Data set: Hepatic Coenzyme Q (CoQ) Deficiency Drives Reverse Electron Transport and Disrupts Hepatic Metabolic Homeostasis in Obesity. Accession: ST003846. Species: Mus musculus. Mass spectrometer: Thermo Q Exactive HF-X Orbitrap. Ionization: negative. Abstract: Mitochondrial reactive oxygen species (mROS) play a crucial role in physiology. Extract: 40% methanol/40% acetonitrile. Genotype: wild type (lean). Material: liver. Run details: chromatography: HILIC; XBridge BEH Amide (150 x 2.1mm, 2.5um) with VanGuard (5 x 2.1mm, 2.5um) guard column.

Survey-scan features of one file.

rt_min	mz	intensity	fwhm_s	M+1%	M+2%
0.17	180.943	2.1e4	27	-	-
0.19	141.047	2.3e4	6	-	-
0.19	217.061	2.0e4	14	-	-
0.30	216.946	1.8e4	56	-	-
0.37	182.922	2.8e4	26	-	-
0.37	141.048	2.2e4	17	-	-
0.51	286.974	2.2e4	67	-	-
0.51	463.013	1.8e4	69	-	-
0.53	154.948	1.1e5	35	-	-
0.58	180.943	2.4e4	29	-	-
0.64	374.993	1.4e5	71	-	-
0.64	176.984	7.7e4	58	-	-
0.64	338.999	6.9e4	70	-	-
0.64	173.958	6.2e4	18	-	-
0.64	204.971	4.8e4	58	-	-
0.64	174.955	4.1e4	63	-	-
0.64	346.929	3.3e4	67	-	-
0.64	404.971	3.2e4	64	-	-
0.64	421.002	2.7e4	70	-	-
0.64	96.978	2.6e4	68	-	-
0.64	118.970	1.9e4	62	-	-
0.67	414.985	3.2e4	70	-	-
0.76	456.996	3.1e4	70	-	-
0.89	178.945	7.6e4	62	-	-
0.89	381.010	7.1e4	71	-	-
0.89	105.955	6.1e4	55	-	-
0.89	116.973	6.1e4	62	-	-
0.89	114.921	5.6e4	62	-	-
0.89	195.906	4.8e4	55	-	-
0.89	232.979	3.8e4	67	-	-
0.89	180.943	2.9e4	18	-	-
0.89	141.047	2.1e4	23	-	-
0.89	272.883	2.0e4	49	-	-
0.91	95.980	3.5e4	69	-	-
0.91	305.023	2.8e4	68	-	-
0.91	362.960	2.7e4	70	-	-
0.98	158.911	7.7e4	69	-	-
0.98	232.925	2.8e4	50	-	-
1.01	230.767	1.5e5	62	-	-
1.01	234.762	1.5e5	62	-	-
1.01	154.948	1.3e5	32	-	-
1.01	76.970	1.1e5	66	-	-
1.01	173.958	6.3e4	24	-	-
1.01	236.759	5.1e4	60	-	-
1.01	117.929	4.9e4	53	-	-
1.01	178.816	4.1e4	69	-	-
1.03	196.995	5.4e4	64	-	-
1.03	236.953	4.1e4	45	-	-
1.03	160.908	3.4e4	68	-	-
1.03	116.918	1.9e4	69	-	-
1.07	117.929	8.9e4	8	-	-
1.07	114.934	4.0e4	36	-	-
1.07	143.916	2.8e4	42	-	-
1.09	697.507	1.6e5	6	44	-
1.09	138.860	1.5e5	70	-	-
1.09	112.923	1.4e5	68	-	-
1.09	309.223	6.7e4	6	-	-
1.09	562.958	6.7e4	4	-	-
1.09	647.490	6.3e4	5	-	-
1.09	459.327	5.5e4	4	-	-
1.09	158.909	4.5e4	65	-	-
1.09	580.340	4.4e4	6	-	-
1.09	114.920	3.8e4	68	-	-
1.09	118.927	2.3e4	14	-	-
1.09	163.088	2.3e4	15	-	-
1.09	99.926	2.2e4	14	-	-
1.09	480.957	2.0e4	12	-	-
1.09	126.905	1.9e4	12	-	-
1.11	443.248	2.0e5	4	-	-
1.11	313.079	2.0e5	6	-	-
1.11	485.283	1.7e5	4	-	-
1.11	363.055	1.7e5	4	-	-
1.11	574.452	1.6e5	5	35	-
1.11	223.029	1.4e5	9	-	-
1.11	298.979	1.3e5	4	-	-
1.11	701.540	8.6e4	8	56	-
1.11	623.490	8.1e4	5	47	-
1.11	771.522	7.1e4	6	-	-
1.11	588.467	6.3e4	4	-	-
1.11	361.202	5.1e4	5	-	-
1.11	467.338	5.1e4	4	-	-
1.11	462.964	4.7e4	4	-	-
1.11	91.022	4.7e4	8	-	-
1.11	337.198	4.4e4	5	-	-
1.11	671.490	4.2e4	5	-	-
1.11	314.078	4.0e4	5	-	-
1.11	149.010	3.4e4	5	-	-
1.11	166.041	3.4e4	5	-	-
1.11	618.478	3.1e4	5	-	-
1.11	297.047	3.0e4	8	-	-
1.11	315.076	2.5e4	5	-	-
1.14	305.049	1.6e5	5	-	-
1.14	318.980	1.3e5	4	-	-
1.14	368.977	1.2e5	5	-	-
1.14	362.970	9.1e4	4	-	-
1.14	208.935	8.6e4	8	-	-
1.14	105.961	7.4e4	8	-	-
1.14	309.174	7.3e4	4	-	-
1.14	463.307	6.3e4	4	-	-
1.14	417.323	6.3e4	9	-	-
1.14	439.307	5.8e4	4	-	-
1.14	205.160	5.6e4	5	-	-
1.14	625.506	5.5e4	6	46	-
1.14	301.166	5.0e4	4	-	-
1.14	227.794	4.8e4	11	-	-
1.14	212.835	4.2e4	7	-	-
1.14	300.976	4.2e4	5	-	-
1.14	242.176	4.1e4	5	-	-
1.14	210.932	3.2e4	6	-	-
1.14	267.091	2.7e4	10	-	-
1.14	264.161	2.1e4	8	-	-
1.14	114.902	1.9e4	28	-	-
1.14	477.359	1.8e4	5	-	-
1.16	377.197	1.6e5	10	-	-
1.16	389.291	1.3e5	5	-	-
1.16	534.985	1.3e5	4	-	-
1.16	426.968	7.7e4	4	-	-
1.16	703.554	6.3e4	9	44	-
1.16	214.833	2.5e4	11	-	-
1.16	352.213	2.1e4	6	-	-
1.16	596.526	2.0e4	5	-	-
1.16	125.025	2.0e4	6	-	-
1.18	653.538	1.5e5	9	44	-
1.18	531.333	1.3e5	5	-	-
1.18	347.187	1.3e5	6	-	-
1.18	736.521	1.1e5	5	-	-
1.18	679.555	1.0e5	10	51	-
1.18	240.060	6.3e4	9	-	-
1.18	151.040	6.1e4	5	-	-
1.18	197.119	5.5e4	5	-	-
1.18	365.197	3.3e4	15	-	-
1.18	153.092	3.0e4	5	-	-
1.18	97.030	2.9e4	5	-	-
1.18	205.124	2.8e4	7	-	-
1.20	225.796	2.0e5	10	-	-
1.20	627.500	9.7e4	4	-	-
1.20	363.182	8.8e4	10	-	-
1.20	313.239	6.1e4	6	-	-
1.20	687.522	4.7e4	4	-	-
1.20	334.988	2.7e4	7	-	-
1.20	84.009	1.8e4	41	-	-
1.22	862.564	1.8e5	4	-	-
1.22	888.579	1.7e5	5	52	-
1.22	786.511	1.7e5	7	63	-
1.22	745.504	1.1e5	10	73	-
1.22	773.537	6.2e4	12	49	-
1.22	251.129	6.0e4	4	-	-
1.22	361.236	5.9e4	4	-	-
1.22	332.990	5.0e4	7	-	-
1.22	307.228	5.0e4	4	-	-
1.22	196.025	4.3e4	11	-	-
1.22	772.528	4.2e4	15	-	-
1.22	93.035	3.4e4	45	-	-
1.22	341.270	2.4e4	5	-	-
1.24	892.611	2.1e5	8	63	22
1.24	172.992	2.0e5	11	-	-
1.24	275.202	7.4e4	7	-	-
1.24	379.213	3.6e4	6	-	-
1.24	219.176	2.4e4	18	-	-
1.26	778.505	1.4e5	5	48	26
1.26	251.202	1.4e5	4	-	-
1.26	241.218	1.4e5	5	-	-
1.26	794.500	1.1e5	5	-	-
1.26	782.537	4.9e4	5	-	-
1.26	776.525	4.1e4	6	-	-
1.26	346.170	3.9e4	7	-	-
1.26	802.563	3.2e4	8	-	-
1.26	813.515	2.1e4	6	-	-
1.28	253.181	2.2e5	4	-	-
1.28	337.215	2.0e5	5	-	-
1.28	179.065	1.6e5	7	-	-
1.28	790.563	1.2e5	5	43	28
1.28	225.186	9.8e4	4	-	-
1.28	712.494	9.7e4	5	-	-
1.28	547.328	9.0e4	6	-	-
1.28	810.494	8.6e4	5	-	-
1.28	722.515	8.2e4	6	-	-
1.28	820.601	7.6e4	5	-	-
1.28	826.490	7.5e4	5	-	-
1.28	405.229	7.0e4	10	-	-
1.28	393.192	6.7e4	9	-	-
1.28	233.155	6.3e4	16	-	-
1.28	271.228	5.2e4	8	-	-
1.28	319.228	4.5e4	4	-	-
1.28	842.486	4.3e4	5	-	-
1.28	188.987	4.1e4	18	-	-
1.28	830.521	4.0e4	5	-	-
1.28	898.582	4.0e4	7	-	-
1.28	144.046	4.0e4	16	-	-
1.28	379.176	3.8e4	7	-	-
1.28	156.002	2.8e4	22	-	-
1.30	293.176	1.8e5	6	18	-
1.30	269.212	1.3e5	5	-	-
1.30	237.150	9.9e4	4	-	-
1.30	229.181	8.1e4	17	-	-
1.30	293.212	5.4e4	5	-	-
1.30	114.936	4.9e4	7	-	-
1.30	249.150	3.5e4	8	-	-
1.30	185.155	3.2e4	7	-	-
1.30	355.996	2.8e4	6	-	-
